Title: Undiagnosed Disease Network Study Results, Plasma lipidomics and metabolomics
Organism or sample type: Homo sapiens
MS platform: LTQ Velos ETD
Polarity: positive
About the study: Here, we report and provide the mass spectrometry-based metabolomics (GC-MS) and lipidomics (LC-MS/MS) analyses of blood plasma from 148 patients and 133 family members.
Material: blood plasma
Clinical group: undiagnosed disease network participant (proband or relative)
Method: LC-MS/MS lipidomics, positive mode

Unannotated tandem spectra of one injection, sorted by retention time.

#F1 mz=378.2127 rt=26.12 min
mz: 342.3708; 335.8283; 319.0604; 163.1933; 141.0910; 133.8692; 131.0697; 123.0804; 115.0750; 113.0587; 101.0599; 99.0441; 97.0648; 95.0849
Rel. Int.: 36; 44; 34; 28; 60; 33; 33; 42; 41; 38; 41; 100; 64; 40

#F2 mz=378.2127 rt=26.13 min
mz: 361.2626; 360.1385; 350.2113; 343.1294; 334.1310; 319.0472; 318.0331; 290.2963; 248.2340; 157.1213; 123.1212; 115.0236; 112.9602; 99.0338
Rel. Int.: 73; 100; 11; 15; 11; 15; 47; 18; 19; 21; 13; 15; 21; 19

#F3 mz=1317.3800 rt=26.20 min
mz: 1300.1066; 1299.0645; 1284.5939; 1283.7213; 1282.1649; 1257.2950; 1243.2770; 1226.8831; 1155.2209; 1125.6385; 1059.0004; 1047.1438; 967.6386; 772.9943
Rel. Int.: 81; 100; 84; 82; 74; 52; 91; 55; 54; 75; 58; 52; 81; 65

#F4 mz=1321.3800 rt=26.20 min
mz: 1308.5157; 1303.2173; 1280.1460; 1277.0876; 1261.9108; 1259.8145; 1221.4653; 1203.7993; 1061.9445; 1038.8738; 922.6274; 823.6861; 775.6898; 356.1762
Rel. Int.: 38; 55; 44; 29; 23; 32; 22; 29; 100; 47; 84; 43; 58; 26

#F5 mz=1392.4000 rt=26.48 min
mz: 1354.0236; 1332.7803; 1327.2183; 1307.5701; 1274.9286; 1244.2429; 1015.0364; 923.6526; 848.7966; 780.4944; 778.5599; 641.3547; 583.1420; 337.1172
Rel. Int.: 54; 100; 39; 28; 44; 20; 26; 41; 21; 31; 20; 25; 21; 53

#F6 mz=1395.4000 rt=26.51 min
mz: 1378.0923; 1370.9786; 1360.3331; 1335.9420; 1285.2959; 1249.2577; 1208.3975; 1168.9186; 1114.7178; 1027.2473; 940.9813; 938.5941; 648.7520; 619.5491
Rel. Int.: 91; 49; 45; 84; 61; 58; 62; 100; 76; 68; 69; 78; 55; 78

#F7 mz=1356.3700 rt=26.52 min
mz: 1356.3879; 1339.2928; 507.1295; 505.1962; 433.0734; 432.0729; 431.0411; 430.0998; 429.1086; 359.1464; 358.0281; 357.0974; 356.0576; 355.0620
Rel. Int.: 100; 5; 5; 5; 6; 8; 14; 9; 11; 5; 7; 9; 9; 11

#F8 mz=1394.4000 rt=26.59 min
mz: 1377.2183; 1376.1320; 1372.1196; 1363.6486; 1353.3810; 1336.7977; 1328.8003; 1326.2053; 1284.9590; 1170.6316; 1129.9921; 1030.6637; 767.7185; 519.4421
Rel. Int.: 94; 100; 57; 74; 42; 45; 52; 49; 66; 29; 52; 54; 32; 34

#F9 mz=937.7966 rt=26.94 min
mz: 920.8046; 919.8917; 918.9429; 901.8775; 893.7651; 879.7701; 877.8493; 852.7440; 664.8569; 655.4664; 637.6111; 629.5074; 603.4721; 599.6245
Rel. Int.: 44; 79; 38; 12; 16; 26; 100; 15; 15; 37; 14; 44; 15; 13

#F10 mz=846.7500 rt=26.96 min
mz: 829.7798; 828.9363; 811.7549; 601.5466; 600.5429; 575.5151; 573.4889; 572.4995; 551.4941; 550.4976; 549.5019; 548.4706; 547.5022; 546.4876
Rel. Int.: 100; 7; 12; 17; 11; 8; 13; 8; 24; 24; 21; 11; 9; 6

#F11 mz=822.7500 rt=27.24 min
mz: 805.7430; 605.6029; 604.6014; 577.5664; 576.5782; 551.5372; 550.5368; 549.5497; 548.5727; 525.5311; 524.5002; 523.4989; 522.5064; 521.5262
Rel. Int.: 51; 34; 22; 42; 32; 34; 29; 42; 29; 19; 19; 100; 93; 32

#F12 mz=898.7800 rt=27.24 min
mz: 881.8511; 880.8460; 863.8575; 625.5635; 624.5771; 623.5742; 601.5895; 600.5997; 599.5783; 579.5921; 578.5807; 577.5548; 576.5929; 575.5678
Rel. Int.: 100; 17; 7; 16; 14; 5; 10; 9; 6; 8; 9; 59; 68; 27

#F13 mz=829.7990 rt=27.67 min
mz: 814.8489; 813.8405; 812.8975; 572.3969; 571.5317; 570.8004; 525.5342; 524.5482; 523.6417
Rel. Int.: 1; 9; 4; 12; 100; 91; 4; 35; 31

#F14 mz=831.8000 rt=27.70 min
mz: 814.8597; 813.8263; 603.5594; 577.5528; 575.5041; 572.5868; 571.6411; 570.6679; 569.6732; 549.5179; 525.4919; 524.5128; 523.5463
Rel. Int.: 13; 4; 5; 2; 6; 100; 92; 26; 1; 5; 36; 34; 11

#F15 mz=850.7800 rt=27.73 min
mz: 833.8575; 833.0297; 605.6155; 604.6494; 603.6656; 579.5764; 578.5977; 577.5955; 576.6166; 575.6077; 552.5721; 551.5599; 550.5960; 549.5938
Rel. Int.: 38; 3; 34; 25; 6; 30; 25; 48; 35; 11; 2; 100; 96; 33

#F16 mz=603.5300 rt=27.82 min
mz: 603.5382; 547.6082; 546.5707; 529.5378; 528.5403; 340.3364; 339.3464; 321.3213; 320.3177; 319.3331; 266.2962; 265.2829; 263.3161; 247.2541
Rel. Int.: 100; 1; 3; 3; 3; 2; 4; 3; 5; 4; 2; 10; 3; 2

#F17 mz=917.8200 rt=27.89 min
mz: 900.8403; 899.9169; 857.8153; 800.2389; 691.8428; 661.8814; 647.6351; 635.6362; 634.9468; 625.6930; 613.6108; 601.8065; 575.6630; 537.5291
Rel. Int.: 37; 100; 26; 21; 20; 24; 40; 57; 55; 21; 77; 23; 54; 30

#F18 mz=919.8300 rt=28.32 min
mz: 902.8657; 901.8674; 864.0388; 859.7728; 857.8622; 733.5468; 663.6770; 653.5310; 649.7304; 635.6185; 615.5264; 591.4647; 581.4623; 531.5342
Rel. Int.: 14; 100; 14; 34; 15; 25; 20; 13; 32; 16; 14; 14; 17; 14

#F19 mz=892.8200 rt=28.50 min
mz: 875.9066; 874.9324; 619.5989; 618.6228; 605.6066; 604.6235; 603.6507; 593.5857; 592.6035; 591.6116; 590.5981; 579.5936; 578.6317; 577.6397
Rel. Int.: 34; 4; 14; 13; 52; 47; 15; 98; 100; 33; 4; 10; 12; 4

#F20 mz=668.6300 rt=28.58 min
mz: 659.4969; 651.5338; 650.5479; 633.3517; 609.2883; 581.4752; 563.5208; 468.0996; 436.0448; 371.3267; 370.3260; 369.3273; 311.2587; 283.2199
Rel. Int.: 2; 14; 11; 1; 1; 1; 1; 1; 5; 66; 100; 40; 12; 10

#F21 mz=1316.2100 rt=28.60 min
mz: 1299.2671; 1298.3550; 1287.9618; 1286.9691; 1266.8195; 1260.3896; 1259.4784; 1257.8978; 1171.9811; 1171.2250; 1100.1145; 923.8830; 803.6948; 353.7448
Rel. Int.: 74; 100; 31; 23; 39; 24; 39; 29; 44; 48; 21; 37; 32; 24

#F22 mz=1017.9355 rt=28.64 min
mz: 741.7676; 737.8083; 729.8203; 687.6998; 661.6930; 649.6597; 647.6774; 635.6957; 565.5240; 493.5283; 369.3599; 367.4167; 287.2866; 243.2799
Rel. Int.: 1; 4; 4; 2; 2; 58; 26; 2; 8; 8; 100; 2; 2; 2

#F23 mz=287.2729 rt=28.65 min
mz: 287.2758; 231.1783; 217.1622; 205.2449; 203.1307; 191.1902; 189.1314; 175.1256; 161.1425; 149.1279; 147.1219; 135.1193; 121.0854; 95.1335
Rel. Int.: 100; 32; 21; 15; 27; 17; 23; 47; 21; 11; 12; 24; 10; 8

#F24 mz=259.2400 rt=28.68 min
mz: 231.1965; 217.1090; 203.1850; 189.1313; 177.1633; 175.1554; 163.1235; 161.1213; 149.1518; 147.0699; 135.0886; 133.0947; 109.0898; 95.0710
Rel. Int.: 18; 15; 100; 36; 19; 36; 27; 35; 25; 71; 14; 42; 13; 20

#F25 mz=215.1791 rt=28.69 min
mz: 187.1659; 173.1409; 159.1079; 137.9227; 135.1556; 133.1195; 131.1091; 123.0357; 121.0975; 119.0809; 107.0986
Rel. Int.: 95; 62; 100; 1; 24; 76; 15; 4; 38; 50; 22

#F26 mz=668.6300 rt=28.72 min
mz: 668.6223; 660.2426; 651.6649; 650.7534; 634.4581; 549.6545; 449.1734; 435.9940; 371.3719; 370.4116; 369.3885; 311.3334; 283.3561; 244.2857
Rel. Int.: 29; 2; 17; 8; 1; 1; 1; 2; 74; 100; 53; 15; 18; 2

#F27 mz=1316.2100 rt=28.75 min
mz: 1299.2151; 1298.1290; 1297.0802; 1238.8561; 1200.5182; 1184.3270; 1172.3451; 1127.1631; 1074.1971; 987.8324; 839.1837; 825.9212; 755.3065; 724.6671
Rel. Int.: 64; 100; 36; 28; 18; 28; 19; 21; 21; 23; 17; 25; 28; 18

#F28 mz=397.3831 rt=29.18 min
mz: 397.3791; 315.3030; 299.2930; 287.2768; 261.2395; 257.2226; 243.1953; 203.1557; 189.1675; 175.1307; 161.1161; 149.1355; 147.1082; 135.0898
Rel. Int.: 100; 24; 16; 22; 23; 32; 36; 24; 22; 17; 26; 18; 19; 22

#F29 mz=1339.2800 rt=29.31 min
mz: 1321.4625; 1320.7855; 1303.6249; 1293.2711; 1281.1364; 1279.4308; 1265.1234; 1213.4141; 1210.7767; 1121.8657; 904.8137; 877.7042; 681.7328; 680.4980
Rel. Int.: 30; 29; 25; 20; 13; 23; 27; 19; 13; 20; 15; 13; 54; 100

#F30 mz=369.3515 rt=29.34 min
mz: 369.3542; 287.2723; 273.2155; 259.2399; 257.2140; 243.1982; 233.2207; 215.1685; 203.1893; 189.1518; 175.1333; 161.1013; 147.1014; 135.1048
Rel. Int.: 100; 27; 20; 25; 28; 43; 27; 17; 23; 23; 19; 33; 21; 26

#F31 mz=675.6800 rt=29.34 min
mz: 658.6205; 657.6130; 647.6519; 599.3842; 524.3260; 503.4518; 371.3848; 370.4088; 369.3291; 307.2266; 306.2379; 305.2352; 221.1419
Rel. Int.: 2; 3; 1; 2; 2; 2; 3; 4; 23; 34; 100; 72; 1

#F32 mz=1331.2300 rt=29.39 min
mz: 1314.1091; 1280.8839; 1279.9724; 1271.0470; 1269.8181; 1267.9065; 1256.8555; 1070.7200; 938.7643; 763.6556; 680.7064; 673.7197; 636.6353; 614.4156
Rel. Int.: 16; 12; 24; 15; 15; 31; 19; 20; 17; 12; 100; 92; 16; 22

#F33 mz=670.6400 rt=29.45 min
mz: 653.4554; 652.5867; 635.6522; 611.5278; 610.5322; 540.6051; 537.6141; 532.9161; 523.5125; 371.4342; 370.3614; 369.3206; 311.3459; 303.2739
Rel. Int.: 37; 100; 10; 16; 21; 9; 9; 11; 12; 44; 51; 23; 15; 59

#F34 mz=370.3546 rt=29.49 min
mz: 289.3578; 288.2886; 275.2304; 260.2478; 259.2313; 258.2430; 245.2048; 244.2045; 234.2686; 204.1908; 190.1888; 162.1005; 136.1046; 135.1014
Rel. Int.: 64; 54; 47; 54; 64; 68; 65; 100; 56; 47; 52; 53; 46; 48

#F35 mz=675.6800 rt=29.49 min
mz: 658.4947; 657.4193; 545.3619; 371.3636; 370.4273; 369.3496; 307.2397; 306.2269; 305.2379
Rel. Int.: 1; 2; 1; 3; 5; 2; 39; 100; 85

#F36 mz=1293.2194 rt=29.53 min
mz: 1276.4327; 1258.9335; 1258.2927; 1243.1803; 1236.1483; 1234.0438; 1220.0508; 1194.4344; 1167.9645; 1111.9727; 1061.9011; 1041.9379; 898.5298; 608.3821
Rel. Int.: 54; 18; 17; 25; 37; 100; 16; 17; 15; 20; 25; 72; 16; 13

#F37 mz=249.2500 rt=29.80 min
mz: 232.2243; 231.1688; 207.1435; 203.1635; 191.1336; 189.1131; 187.2254; 132.0965; 118.1182
Rel. Int.: 1; 10; 2; 1; 1; 2; 1; 100; 30

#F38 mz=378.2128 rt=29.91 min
mz: 361.1754; 360.2687; 359.4036; 343.3110; 342.2913; 320.2329; 318.1707; 293.1666; 248.1203; 157.1739; 123.1286; 115.0614; 113.1426; 99.0537
Rel. Int.: 58; 100; 12; 12; 13; 15; 39; 15; 11; 11; 10; 14; 11; 14

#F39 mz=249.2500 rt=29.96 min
mz: 232.1600; 231.1267; 221.2049; 213.1795; 207.1124; 203.1353; 191.1950; 189.1171; 133.0248; 132.1298; 118.0864
Rel. Int.: 1; 9; 1; 1; 2; 2; 2; 2; 1; 100; 29

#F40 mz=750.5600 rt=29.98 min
mz: 744.7281; 732.7706; 626.5803; 495.4132; 401.1793; 311.2977; 285.0291; 283.2605; 261.8642; 260.9828; 256.2657; 222.8102; 175.8463; 133.0883
Rel. Int.: 40; 100; 85; 47; 38; 53; 35; 71; 36; 36; 35; 37; 35; 44

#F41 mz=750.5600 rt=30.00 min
mz: 733.6359; 732.7358; 731.9921; 715.3483; 714.2009; 707.3450; 692.4788; 691.7795; 690.4829; 689.7009; 676.2993; 665.2251; 662.4390; 626.5195
Rel. Int.: 33; 100; 27; 17; 13; 13; 11; 29; 36; 17; 16; 40; 15; 10

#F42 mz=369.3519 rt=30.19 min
mz: 369.3549; 351.1920; 287.2304; 273.3231; 259.1967; 243.1780; 233.2032; 215.1542; 203.2457; 189.1405; 175.1479; 161.1194; 147.0731; 135.0883
Rel. Int.: 100; 13; 14; 8; 11; 19; 14; 8; 9; 9; 8; 14; 9; 11

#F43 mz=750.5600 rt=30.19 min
mz: 732.7588; 689.5364; 626.5843; 538.8820; 408.0453; 352.7559; 330.3629; 303.9458; 301.1451; 230.9632; 174.0070; 141.9810; 133.0848; 123.8810
Rel. Int.: 99; 61; 100; 32; 38; 38; 38; 34; 37; 38; 36; 35; 44; 34

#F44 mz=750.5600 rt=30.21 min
mz: 742.0024; 733.6081; 732.5892; 715.5123; 714.4607; 707.5712; 704.5250; 692.4595; 691.1295; 690.2766; 665.3173; 626.7088; 493.5375; 479.4404
Rel. Int.: 14; 18; 100; 10; 10; 9; 9; 27; 21; 37; 21; 8; 8; 8

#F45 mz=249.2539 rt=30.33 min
mz: 231.1338; 221.1661; 207.1823; 203.2372; 191.1583; 189.1789; 161.1354; 132.1321; 118.1069
Rel. Int.: 11; 1; 2; 2; 1; 2; 1; 100; 29

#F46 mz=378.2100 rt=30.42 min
mz: 360.2583; 338.0323; 334.2879; 331.0447; 305.0588; 290.2533; 265.1924; 206.0335; 135.8319; 123.0804; 115.0754; 103.0843; 99.0437; 97.0644
Rel. Int.: 100; 44; 45; 41; 38; 53; 44; 44; 42; 79; 66; 40; 79; 82

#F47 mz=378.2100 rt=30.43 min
mz: 361.1937; 360.2744; 359.2603; 343.2018; 334.1845; 320.3295; 319.3864; 318.0892; 248.1963; 157.1378; 115.1004; 113.0559; 99.0815; 97.0923
Rel. Int.: 80; 100; 12; 15; 14; 20; 21; 51; 14; 18; 19; 16; 22; 24

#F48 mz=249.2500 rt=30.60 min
mz: 231.1261; 221.2212; 207.1009; 205.0776; 203.1688; 193.1556; 191.1189; 189.1683; 187.2029; 132.1254; 118.1417
Rel. Int.: 11; 1; 2; 1; 2; 1; 2; 2; 1; 100; 26

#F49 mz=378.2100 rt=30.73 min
mz: 361.2477; 360.2780; 342.2211; 320.1867; 319.1880; 318.1699; 293.1479; 290.2514; 195.1787; 115.0847; 112.9888; 111.1039; 99.0455; 97.1354
Rel. Int.: 46; 100; 12; 16; 16; 28; 13; 9; 9; 10; 11; 11; 19; 13

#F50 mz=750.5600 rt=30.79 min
mz: 733.6395; 732.7843; 732.0271; 715.5187; 714.4176; 692.5090; 691.3491; 690.6689; 690.0195; 665.3590; 663.4272; 626.6162; 620.4285; 493.2802
Rel. Int.: 43; 100; 42; 23; 12; 42; 13; 32; 33; 23; 12; 27; 13; 18

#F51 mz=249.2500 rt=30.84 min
mz: 232.1462; 231.1287; 221.1887; 207.2477; 203.2008; 193.0710; 191.1647; 189.1161; 187.1029; 132.1057; 118.1060
Rel. Int.: 1; 9; 1; 1; 2; 1; 1; 2; 1; 100; 30

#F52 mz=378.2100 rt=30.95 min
mz: 361.1823; 360.2538; 342.2579; 332.3882; 320.1580; 319.2031; 318.1383; 293.0544; 248.2137; 195.1649; 141.1102; 123.1461; 115.1131; 99.0113
Rel. Int.: 54; 100; 14; 12; 17; 13; 35; 13; 12; 12; 13; 15; 11; 20

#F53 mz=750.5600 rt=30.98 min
mz: 733.4982; 732.7209; 732.0078; 714.4164; 707.4351; 692.4323; 691.5657; 690.4790; 689.6867; 666.2315; 665.2435; 662.5131; 626.5187; 620.4698
Rel. Int.: 46; 100; 34; 14; 15; 26; 11; 42; 14; 12; 38; 16; 15; 21

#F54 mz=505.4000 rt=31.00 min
mz: 496.7688; 488.2813; 487.3484; 469.1899; 461.3359; 459.4601; 447.1655; 446.1956; 445.2363; 443.1621; 431.3011; 420.1576; 417.4285; 329.2818
Rel. Int.: 22; 44; 100; 19; 10; 10; 35; 10; 46; 12; 16; 9; 15; 11

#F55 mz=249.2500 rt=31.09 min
mz: 232.1667; 231.1556; 221.1098; 207.0629; 203.1897; 191.1449; 189.1746; 175.2244; 132.1134; 123.0763; 118.1259
Rel. Int.: 1; 12; 1; 1; 3; 2; 2; 1; 100; 1; 27

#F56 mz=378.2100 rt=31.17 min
mz: 361.2005; 360.2727; 343.2935; 342.2431; 320.2230; 319.2849; 318.2124; 290.3007; 248.2320; 157.0727; 115.0436; 101.1071; 99.0707; 97.0780
Rel. Int.: 55; 100; 11; 12; 15; 13; 38; 15; 18; 13; 11; 10; 21; 12

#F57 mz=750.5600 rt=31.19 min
mz: 733.4713; 732.7273; 731.9705; 714.5101; 706.5362; 692.4616; 691.4241; 690.4827; 689.5680; 687.2704; 665.1718; 663.4125; 626.7519; 620.3841
Rel. Int.: 48; 100; 31; 16; 17; 34; 19; 69; 17; 14; 21; 13; 13; 19

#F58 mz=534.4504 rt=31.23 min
mz: 526.0480; 525.3683; 517.2557; 516.4205; 499.2879; 498.5529; 477.2259; 476.1328; 475.0021; 474.2920; 473.5775; 449.1571; 447.2982; 439.2398
Rel. Int.: 18; 24; 100; 85; 23; 18; 12; 21; 14; 29; 12; 20; 12; 14

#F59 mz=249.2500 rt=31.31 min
mz: 232.1570; 231.1379; 205.1745; 203.0415; 193.2337; 191.1152; 189.0907; 132.1292; 118.1591
Rel. Int.: 1; 13; 1; 1; 1; 2; 3; 100; 32

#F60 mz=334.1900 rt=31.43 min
mz: 317.3112; 316.3264; 299.2863; 292.2678; 290.0691; 276.0473; 274.2232; 215.2084; 171.0864; 169.1857; 157.1337; 115.0844; 113.1390; 97.1129
Rel. Int.: 63; 100; 20; 14; 17; 26; 26; 50; 12; 12; 14; 14; 17; 24
